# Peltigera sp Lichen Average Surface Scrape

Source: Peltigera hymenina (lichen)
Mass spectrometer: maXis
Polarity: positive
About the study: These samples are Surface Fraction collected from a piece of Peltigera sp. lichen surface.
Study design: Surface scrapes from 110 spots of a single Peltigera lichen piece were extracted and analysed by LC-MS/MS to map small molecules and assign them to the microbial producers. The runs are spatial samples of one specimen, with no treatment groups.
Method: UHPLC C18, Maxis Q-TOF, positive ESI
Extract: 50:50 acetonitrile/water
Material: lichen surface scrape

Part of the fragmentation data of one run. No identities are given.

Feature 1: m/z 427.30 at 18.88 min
{158.96, 22%}|{162.24, 10%}|{167.73, 10%}|{174.38, 10%}|{199.17, 9%}|
{203.18, 10%}|{226.91, 10%}|{226.95, 91%}|{233.28, 9%}|{337.56, 10%}|
{357.16, 17%}|{357.31, 12%}|{362.09, 11%}|{368.79, 13%}|{385.33, 11%}|
{425.14, 9%}|{425.35, 9%}|{427.30, 100%}

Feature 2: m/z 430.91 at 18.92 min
{53.52, 10%}|{63.06, 10%}|{85.75, 10%}|{97.80, 9%}|{102.25, 9%}|
{109.10, 10%}|{134.09, 9%}|{154.06, 11%}|{158.96, 28%}|{197.98, 9%}|
{226.95, 100%}|{228.95, 14%}|{311.29, 9%}|{325.14, 9%}|{393.29, 9%}|
{428.30, 39%}|{429.33, 17%}|{431.25, 11%}

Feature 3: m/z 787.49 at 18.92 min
{145.10, 9%}|{167.98, 9%}|{226.91, 10%}|{226.95, 39%}|{243.93, 11%}|
{345.14, 11%}|{363.29, 9%}|{367.30, 9%}|{378.80, 9%}|{383.27, 9%}|
{388.84, 9%}|{441.30, 10%}|{509.25, 9%}|{509.27, 10%}|{514.88, 9%}|
{719.84, 9%}|{787.39, 13%}|{787.50, 100%}

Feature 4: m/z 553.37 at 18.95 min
{122.06, 10%}|{158.97, 9%}|{221.14, 12%}|{262.16, 10%}|{265.97, 9%}|
{269.38, 11%}|{296.32, 9%}|{346.98, 9%}|{452.35, 12%}|{456.33, 9%}|
{483.40, 9%}|{513.43, 9%}|{549.28, 9%}|{550.86, 9%}|{551.29, 10%}|
{551.38, 13%}|{553.38, 100%}|{553.49, 10%}

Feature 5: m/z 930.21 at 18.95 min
{158.96, 16%}|{221.18, 15%}|{226.95, 25%}|{270.98, 17%}|{273.16, 15%}|
{294.94, 14%}|{307.04, 15%}|{388.85, 14%}|{408.32, 18%}|{500.38, 17%}|
{660.79, 14%}|{731.87, 15%}|{796.83, 15%}|{837.84, 15%}|{838.88, 14%}|
{925.56, 15%}|{925.64, 14%}|{930.23, 100%}

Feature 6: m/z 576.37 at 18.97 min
{68.44, 9%}|{155.15, 11%}|{175.15, 11%}|{226.94, 9%}|{295.98, 9%}|
{371.14, 9%}|{438.20, 9%}|{439.04, 11%}|{439.15, 11%}|{439.26, 10%}|
{491.29, 9%}|{495.28, 9%}|{508.27, 11%}|{564.74, 10%}|{573.40, 12%}|
{573.85, 15%}|{574.41, 27%}|{576.39, 100%}

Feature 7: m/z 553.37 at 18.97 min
{51.75, 7%}|{59.98, 7%}|{166.08, 8%}|{173.08, 8%}|{217.06, 8%}|
{243.67, 8%}|{265.96, 8%}|{271.28, 7%}|{301.21, 11%}|{331.24, 7%}|
{403.27, 7%}|{543.37, 7%}|{546.69, 9%}|{550.44, 16%}|{551.86, 8%}|
{553.15, 9%}|{553.38, 100%}|{553.50, 7%}

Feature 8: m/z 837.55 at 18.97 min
{152.07, 14%}|{157.82, 14%}|{221.18, 16%}|{226.95, 28%}|{251.18, 19%}|
{408.31, 25%}|{409.30, 15%}|{419.35, 16%}|{455.28, 36%}|{455.29, 31%}|
{455.31, 26%}|{455.32, 25%}|{634.88, 17%}|{778.70, 19%}|{833.77, 22%}|
{834.78, 46%}|{835.76, 15%}|{837.56, 100%}

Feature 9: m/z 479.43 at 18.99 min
{108.16, 12%}|{154.05, 12%}|{158.96, 11%}|{221.17, 25%}|{222.18, 32%}|
{250.09, 12%}|{250.18, 35%}|{251.18, 18%}|{266.17, 25%}|{267.17, 14%}|
{321.32, 23%}|{363.32, 12%}|{421.36, 21%}|{422.37, 21%}|{461.43, 49%}|
{462.43, 19%}|{477.43, 12%}|{479.44, 100%}

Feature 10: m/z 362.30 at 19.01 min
{59.11, 7%}|{158.96, 23%}|{223.44, 6%}|{226.95, 20%}|{232.12, 7%}|
{242.99, 7%}|{255.12, 7%}|{277.17, 7%}|{301.15, 7%}|{301.21, 16%}|
{302.22, 8%}|{307.33, 7%}|{332.13, 7%}|{333.24, 7%}|{347.87, 7%}|
{359.14, 7%}|{360.32, 42%}|{362.30, 100%}

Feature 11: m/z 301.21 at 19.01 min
{103.90, 4%}|{138.66, 5%}|{185.89, 4%}|{198.34, 4%}|{203.23, 4%}|
{204.39, 5%}|{207.04, 5%}|{235.24, 4%}|{242.28, 4%}|{255.02, 4%}|
{263.23, 4%}|{268.46, 6%}|{283.18, 4%}|{298.98, 5%}|{299.32, 6%}|
{301.14, 12%}|{301.21, 100%}|{301.29, 4%}

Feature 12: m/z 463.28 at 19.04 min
{139.65, 6%}|{186.94, 8%}|{225.06, 6%}|{255.15, 7%}|{273.10, 6%}|
{366.28, 6%}|{371.11, 6%}|{379.29, 6%}|{382.31, 6%}|{393.21, 8%}|
{415.20, 8%}|{427.89, 6%}|{460.28, 7%}|{460.35, 8%}|{460.78, 7%}|
{461.37, 11%}|{461.43, 7%}|{463.28, 100%}

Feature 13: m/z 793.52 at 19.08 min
{173.07, 9%}|{217.04, 8%}|{226.96, 12%}|{301.20, 12%}|{321.88, 8%}|
{330.24, 8%}|{343.22, 9%}|{385.01, 9%}|{396.24, 8%}|{410.42, 8%}|
{455.31, 25%}|{456.32, 19%}|{478.66, 8%}|{592.83, 10%}|{791.07, 9%}|
{791.71, 26%}|{793.53, 100%}|{793.72, 12%}

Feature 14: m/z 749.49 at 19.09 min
{137.09, 8%}|{173.08, 9%}|{217.16, 8%}|{226.95, 22%}|{238.16, 15%}|
{259.21, 8%}|{261.13, 8%}|{266.17, 8%}|{309.25, 8%}|{317.17, 8%}|
{413.19, 10%}|{456.45, 9%}|{532.25, 9%}|{580.39, 9%}|{593.32, 9%}|
{694.42, 8%}|{709.40, 9%}|{749.50, 100%}

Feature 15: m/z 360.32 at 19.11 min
{102.67, 5%}|{115.23, 5%}|{158.97, 16%}|{172.79, 7%}|{181.42, 5%}|
{214.30, 5%}|{226.95, 29%}|{266.98, 5%}|{275.53, 7%}|{283.05, 7%}|
{289.10, 6%}|{333.02, 5%}|{358.38, 6%}|{358.79, 5%}|{360.07, 8%}|
{360.15, 6%}|{360.21, 6%}|{360.33, 100%}

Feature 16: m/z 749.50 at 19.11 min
{158.97, 8%}|{171.12, 8%}|{183.09, 7%}|{184.89, 7%}|{214.97, 7%}|
{226.95, 8%}|{261.22, 7%}|{325.07, 7%}|{363.25, 7%}|{475.00, 8%}|
{532.85, 7%}|{657.14, 7%}|{660.45, 8%}|{662.53, 7%}|{709.38, 11%}|
{734.68, 7%}|{746.84, 7%}|{749.50, 100%}

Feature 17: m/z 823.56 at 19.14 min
{158.96, 8%}|{226.95, 29%}|{269.97, 10%}|{284.95, 10%}|{301.22, 12%}|
{330.25, 8%}|{339.26, 9%}|{404.92, 11%}|{436.33, 8%}|{447.41, 10%}|
{455.29, 9%}|{509.19, 11%}|{515.34, 9%}|{618.93, 10%}|{662.61, 9%}|
{765.67, 9%}|{798.24, 8%}|{823.57, 100%}

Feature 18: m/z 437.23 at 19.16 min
{109.19, 10%}|{155.06, 10%}|{155.12, 11%}|{158.97, 10%}|{161.13, 11%}|
{164.70, 11%}|{169.15, 9%}|{173.08, 9%}|{232.93, 9%}|{232.98, 14%}|
{291.20, 10%}|{396.33, 13%}|{423.07, 10%}|{426.18, 10%}|{434.33, 10%}|
{437.15, 11%}|{437.23, 100%}|{437.29, 10%}

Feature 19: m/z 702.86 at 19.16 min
{65.82, 25%}|{158.96, 47%}|{224.87, 21%}|{226.95, 45%}|{243.94, 22%}|
{254.99, 25%}|{265.97, 25%}|{360.33, 24%}|{362.93, 44%}|{430.92, 100%}|
{432.96, 24%}|{438.19, 29%}|{444.72, 24%}|{498.90, 37%}|{549.43, 22%}|
{633.44, 28%}|{694.54, 22%}|{702.48, 25%}

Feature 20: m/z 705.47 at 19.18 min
{58.51, 6%}|{147.33, 7%}|{158.96, 15%}|{226.95, 23%}|{236.90, 6%}|
{301.21, 9%}|{337.88, 5%}|{362.91, 8%}|{371.99, 6%}|{430.91, 21%}|
{437.19, 12%}|{498.90, 8%}|{544.88, 6%}|{566.87, 6%}|{634.88, 7%}|
{703.51, 5%}|{705.12, 5%}|{705.47, 100%}

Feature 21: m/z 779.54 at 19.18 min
{113.87, 9%}|{122.10, 8%}|{125.00, 8%}|{158.96, 13%}|{226.94, 8%}|
{238.90, 8%}|{247.24, 8%}|{303.22, 7%}|{305.19, 7%}|{369.17, 7%}|
{372.15, 8%}|{428.29, 8%}|{469.92, 7%}|{497.31, 10%}|{498.32, 7%}|
{777.53, 23%}|{779.15, 9%}|{779.54, 100%}

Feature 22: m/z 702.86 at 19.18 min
{55.70, 34%}|{88.83, 33%}|{104.99, 29%}|{158.96, 81%}|{226.95, 100%}|
{227.95, 29%}|{266.97, 27%}|{297.18, 27%}|{311.90, 26%}|{430.91, 73%}|
{481.63, 34%}|{498.89, 39%}|{537.63, 29%}|{566.89, 43%}|{569.15, 27%}|
{665.47, 26%}|{700.63, 32%}|{702.54, 31%}

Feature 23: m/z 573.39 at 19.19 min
{108.41, 10%}|{142.08, 10%}|{173.08, 17%}|{183.76, 11%}|{243.13, 10%}|
{250.46, 11%}|{254.13, 10%}|{269.12, 14%}|{301.22, 13%}|{304.97, 12%}|
{317.14, 10%}|{441.30, 11%}|{472.36, 12%}|{517.90, 14%}|{531.36, 10%}|
{569.81, 11%}|{573.39, 100%}|{573.48, 17%}

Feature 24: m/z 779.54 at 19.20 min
{54.99, 10%}|{96.82, 9%}|{128.39, 9%}|{129.22, 9%}|{137.13, 10%}|
{199.75, 10%}|{201.04, 10%}|{287.86, 10%}|{324.18, 10%}|{362.93, 15%}|
{399.27, 9%}|{439.13, 13%}|{439.24, 10%}|{524.34, 13%}|{697.54, 9%}|
{777.55, 36%}|{779.55, 100%}|{779.67, 11%}

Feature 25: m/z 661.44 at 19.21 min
{158.96, 9%}|{210.98, 10%}|{217.11, 9%}|{226.95, 10%}|{252.87, 8%}|
{257.66, 10%}|{267.63, 8%}|{342.89, 9%}|{347.81, 9%}|{387.00, 9%}|
{394.02, 8%}|{410.35, 9%}|{420.73, 10%}|{515.85, 9%}|{657.58, 12%}|
{659.50, 8%}|{661.44, 100%}|{661.76, 9%}

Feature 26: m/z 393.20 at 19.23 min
{173.08, 2%}|{204.09, 2%}|{207.86, 3%}|{214.02, 2%}|{244.76, 3%}|
{247.82, 2%}|{271.38, 3%}|{307.83, 2%}|{327.22, 16%}|{328.24, 3%}|
{352.25, 3%}|{368.98, 2%}|{387.74, 2%}|{387.80, 3%}|{391.59, 3%}|
{393.10, 3%}|{393.21, 100%}|{393.28, 5%}

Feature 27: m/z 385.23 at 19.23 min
{133.09, 10%}|{141.09, 10%}|{146.98, 10%}|{155.81, 11%}|{219.12, 10%}|
{245.85, 11%}|{249.25, 10%}|{266.96, 10%}|{275.90, 10%}|{301.11, 12%}|
{315.33, 11%}|{319.00, 10%}|{321.23, 10%}|{324.33, 12%}|{366.24, 10%}|
{382.33, 9%}|{383.27, 41%}|{385.23, 100%}

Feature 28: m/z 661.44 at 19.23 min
{217.10, 6%}|{226.95, 6%}|{285.14, 6%}|{319.59, 5%}|{358.16, 6%}|
{366.90, 6%}|{441.27, 6%}|{546.28, 6%}|{628.37, 6%}|{629.42, 6%}|
{643.59, 7%}|{651.88, 7%}|{658.92, 6%}|{659.44, 6%}|{659.54, 9%}|
{659.57, 5%}|{661.45, 100%}|{661.68, 6%}

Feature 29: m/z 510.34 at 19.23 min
{130.00, 9%}|{173.08, 8%}|{174.01, 9%}|{226.96, 8%}|{261.14, 8%}|
{294.94, 9%}|{306.89, 8%}|{329.18, 9%}|{371.59, 8%}|{413.26, 9%}|
{441.29, 8%}|{450.40, 9%}|{470.26, 8%}|{495.34, 9%}|{508.14, 8%}|
{508.54, 19%}|{510.34, 100%}|{510.47, 10%}

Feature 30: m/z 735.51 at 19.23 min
{106.11, 7%}|{158.96, 16%}|{184.88, 7%}|{198.50, 7%}|{214.96, 7%}|
{226.95, 7%}|{268.94, 8%}|{322.05, 7%}|{327.22, 13%}|{349.93, 8%}|
{429.30, 7%}|{574.15, 7%}|{600.17, 8%}|{689.86, 7%}|{719.83, 7%}|
{733.55, 7%}|{735.52, 100%}|{735.75, 8%}
